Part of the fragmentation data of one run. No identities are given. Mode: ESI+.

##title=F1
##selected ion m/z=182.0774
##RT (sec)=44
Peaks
182.0768[10000], 159.9671[1677],
168.0409[1155], 163.0526[850],
83.0525[697], 97.0983[697],
110.9733[610], 134.0240[566],
139.0916[566], 101.0576[479],
136.0773[479], 141.9638[436]

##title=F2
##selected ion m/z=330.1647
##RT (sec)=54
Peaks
330.1646[10000], 185.0957[5420],
295.1251[4500], 215.1365[4316],
312.1560[2896], 225.1258[2842],
213.0856[2473], 328.1693[1895],
125.0679[1605], 253.1238[1500],
284.1704[1342], 314.1611[1316],
129.0637[1289], 226.0966[1289]

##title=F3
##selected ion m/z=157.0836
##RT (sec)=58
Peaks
157.0819[10000], 95.0138[1005],
114.1005[754], 111.0429[578],
139.0737[553], 116.9753[477],
128.9457[452]

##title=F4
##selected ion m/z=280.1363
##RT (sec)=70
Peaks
136.0748[10000], 116.0710[6289],
119.0488[2180], 280.1356[1581],
137.0776[1381], 120.0530[1315],
149.0189[799], 208.1006[799],
118.0725[699], 255.9337[699],
97.1020[665], 206.0663[665],
90.0534[632], 145.0202[632]

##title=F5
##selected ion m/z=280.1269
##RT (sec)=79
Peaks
136.0762[10000], 116.0697[3027],
176.9840[1776], 158.9818[1710],
119.0481[1688], 152.0714[1514],
261.1222[1228], 194.9990[1118],
155.9426[1096], 170.9655[987],
214.0285[987], 248.0460[943],
151.0358[833], 91.0503[746]

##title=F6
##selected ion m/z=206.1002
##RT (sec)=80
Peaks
188.0704[10000], 146.0598[3608],
118.0645[1603], 189.0755[967],
144.0797[867], 159.0905[814],
170.0585[481], 147.0614[454],
132.0813[341], 142.0623[295],
117.0631[223]

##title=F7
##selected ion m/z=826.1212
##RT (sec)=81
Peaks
622.0269[10000], 188.0736[3254],
205.0937[2888], 623.0307[1633],
206.0960[911], 540.0065[817],
393.9806[781], 413.9826[746],
331.9592[734], 442.8891[639],
144.0791[627], 329.9557[604],
621.9630[580], 477.9983[568]

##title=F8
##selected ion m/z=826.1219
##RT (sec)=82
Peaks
622.0316[10000], 205.0954[2352],
623.0297[2220], 188.0716[2018],
540.0071[1136], 393.9684[714],
246.9245[520], 475.9868[520],
477.9844[423], 227.9393[414],
352.9503[361], 558.0211[344],
602.0121[344], 351.9558[335]

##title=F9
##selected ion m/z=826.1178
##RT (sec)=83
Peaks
622.0286[10000], 188.0695[2874],
205.0964[2407], 623.0411[1000],
540.0039[745], 206.1015[408],
248.9895[401], 268.9292[293],
393.9695[280], 442.9449[274],
269.9410[255], 227.0794[248],
322.1019[248], 395.9766[248]

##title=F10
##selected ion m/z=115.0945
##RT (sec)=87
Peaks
114.0907[10000], 115.0946[1538],
115.0540[1150]

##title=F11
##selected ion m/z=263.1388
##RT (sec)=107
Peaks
261.1305[10000], 263.1371[2650],
86.0955[2054], 84.0433[585],
117.0717[475], 166.0961[431],
110.0694[408], 140.0686[387],
101.0015[353], 227.2140[353],
217.0611[342], 163.0464[331],
255.1090[331], 261.0900[331]

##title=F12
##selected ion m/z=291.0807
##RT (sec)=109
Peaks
289.0910[10000], 231.0859[1252],
232.0907[937], 133.0204[583],
155.1124[449], 112.0517[378],
102.0564[307], 113.0057[299],
131.0793[291], 182.0893[291],
137.0798[284], 130.0486[268],
142.9994[260], 148.9759[260]

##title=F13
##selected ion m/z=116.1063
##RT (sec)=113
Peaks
116.1072[10000], 75.0283[533]

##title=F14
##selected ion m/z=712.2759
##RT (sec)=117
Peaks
138.0536[10000], 419.1664[8652],
168.0637[6577], 437.1793[4473],
694.2742[3782], 695.2598[3354],
144.0653[2795], 186.0760[2040],
204.0846[1842], 411.1202[1710],
701.7318[1710], 447.6734[1611],
169.0691[1578], 143.0711[1547]

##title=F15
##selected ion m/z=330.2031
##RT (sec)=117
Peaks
330.1997[10000], 229.1519[4990],
199.1081[2900], 217.1174[2881],
171.1064[1085], 183.1525[1065],
230.1511[1025], 177.0383[986],
216.0995[947], 328.1873[947],
86.0967[868], 87.0426[809],
308.1555[809], 244.1394[730]

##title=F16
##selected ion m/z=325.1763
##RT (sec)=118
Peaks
325.1779[10000], 225.1213[6050],
213.1244[2490], 125.0680[1181],
134.0674[1033], 206.1115[1033],
136.0760[978], 293.1117[904],
261.0936[867], 309.1474[830],
281.1876[775], 323.1476[775],
194.0887[738], 252.1835[738]

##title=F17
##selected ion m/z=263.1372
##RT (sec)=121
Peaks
263.1402[10000], 216.1248[1993],
202.1058[1602], 156.0949[1571],
220.1180[1541], 157.1173[1178],
116.1087[1057], 202.9882[1057],
100.0750[1027], 160.0769[1027],
229.0883[997], 91.0524[967],
128.1120[967], 217.1345[967]

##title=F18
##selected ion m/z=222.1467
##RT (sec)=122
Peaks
222.1492[10000], 122.0962[3772],
205.0969[1366], 206.0794[1065],
119.0488[972], 123.1040[949],
183.0386[926], 187.0754[880],
110.0372[787], 188.0380[741],
220.0702[741], 177.0592[695],
121.0295[671], 163.0426[671]

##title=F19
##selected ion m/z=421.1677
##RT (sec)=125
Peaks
421.1675[10000], 419.1520[1117],
347.1328[999], 230.1097[778],
419.1877[778], 346.1212[745],
206.1166[728], 395.9722[728],
305.1525[677], 245.0970[643],
336.0923[643], 333.1729[626],
419.2357[626], 91.0535[592]

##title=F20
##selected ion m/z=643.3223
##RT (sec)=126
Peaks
643.3231[10000], 543.3048[2079],
544.3010[1392], 296.1125[1255],
426.1889[1059], 490.2540[1000],
607.3040[941], 328.1484[863],
319.1163[784], 511.2593[745],
525.3117[726], 330.1689[686],
232.1140[667], 415.2377[667]

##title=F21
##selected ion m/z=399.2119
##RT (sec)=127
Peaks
399.2096[10000], 217.1217[991],
281.1473[991], 136.0748[935],
397.1380[867], 268.1317[825],
299.1622[784], 397.2202[674],
100.0715[660], 289.1598[619],
397.1762[619], 242.1510[578],
328.1113[523], 155.0284[509]

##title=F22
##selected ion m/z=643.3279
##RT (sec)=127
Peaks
643.3230[10000], 244.1294[2205],
425.2024[1470], 543.3036[1470],
526.3079[1354], 443.2141[1122],
640.2199[1025], 483.1645[1006],
641.2702[948], 508.2692[890],
525.2077[851], 454.6551[832],
406.2121[793], 434.1481[793]

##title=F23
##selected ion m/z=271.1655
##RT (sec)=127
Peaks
271.1641[10000], 237.1150[1078],
171.1155[969], 176.0807[750],
253.1285[703], 225.0987[672],
252.0916[672], 183.1126[656],
112.0837[625], 144.1008[625],
186.9996[609], 252.1406[594],
252.9203[578], 154.0823[562]

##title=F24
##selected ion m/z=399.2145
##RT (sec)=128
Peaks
399.2128[10000], 147.0420[1759],
299.1610[1732], 81.0320[1470],
215.1084[1365], 335.1391[1365],
149.0179[1050], 352.1835[1050],
181.1028[1024], 251.1473[1024],
145.0146[997], 251.1130[997],
270.0835[997], 357.0750[997]

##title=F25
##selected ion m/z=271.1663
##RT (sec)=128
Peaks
271.1640[10000], 225.0906[794],
136.0767[750], 162.0065[735],
154.0862[721], 181.0292[706],
237.0996[618], 162.0696[588],
227.1037[588], 234.1091[588],
109.0232[573], 238.0853[573],
254.1380[544], 227.0521[515]

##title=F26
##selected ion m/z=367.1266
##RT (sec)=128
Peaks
321.1242[10000], 251.0817[3987],
277.0943[3176], 365.1766[3157],
165.0582[1620], 233.0718[1599],
225.0596[1556], 207.0547[1514],
322.1266[1343], 163.0292[1151],
278.1055[1109], 224.1022[1088],
360.1478[1088], 181.0391[1045]

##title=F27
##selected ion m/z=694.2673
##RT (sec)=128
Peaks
138.0533[10000], 419.1614[5669],
143.0711[5293], 279.1426[4707],
126.0539[4250], 168.0673[3557],
204.0894[2166], 420.1644[1525],
691.1878[1364], 370.1179[1150],
520.2936[1150], 363.0957[1123],
403.1137[1042], 183.1185[1016]

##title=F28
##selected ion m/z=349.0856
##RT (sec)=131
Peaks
349.0852[10000], 347.1720[1365],
291.0732[1121], 177.0458[901],
347.1157[695], 303.0980[658],
199.1418[560], 204.0602[560],
155.0759[536], 225.1213[487],
332.1327[487], 88.0383[451],
254.0521[451], 81.0263[439]

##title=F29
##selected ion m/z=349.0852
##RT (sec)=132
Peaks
349.0860[10000], 207.0636[2043],
184.0754[1887], 347.1228[1887],
347.1660[1824], 329.1730[1636],
291.0721[1604], 199.1461[1510],
190.0932[1478], 331.1287[1447],
230.0882[1383], 145.0192[1353],
333.1747[1353], 126.0887[1257]

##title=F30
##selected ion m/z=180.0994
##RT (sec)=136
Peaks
180.1016[10000], 91.0534[4500],
159.1039[1118], 121.0820[945],
119.0870[831], 84.0835[774],
165.0697[745], 105.0434[717],
122.9748[630], 176.9833[602]

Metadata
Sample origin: Homo sapiens
Acquired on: maXis
Study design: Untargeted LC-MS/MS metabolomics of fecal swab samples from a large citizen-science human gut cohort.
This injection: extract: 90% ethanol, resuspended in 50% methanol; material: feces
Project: AmericanGut3K dataset
Tags: Fecal
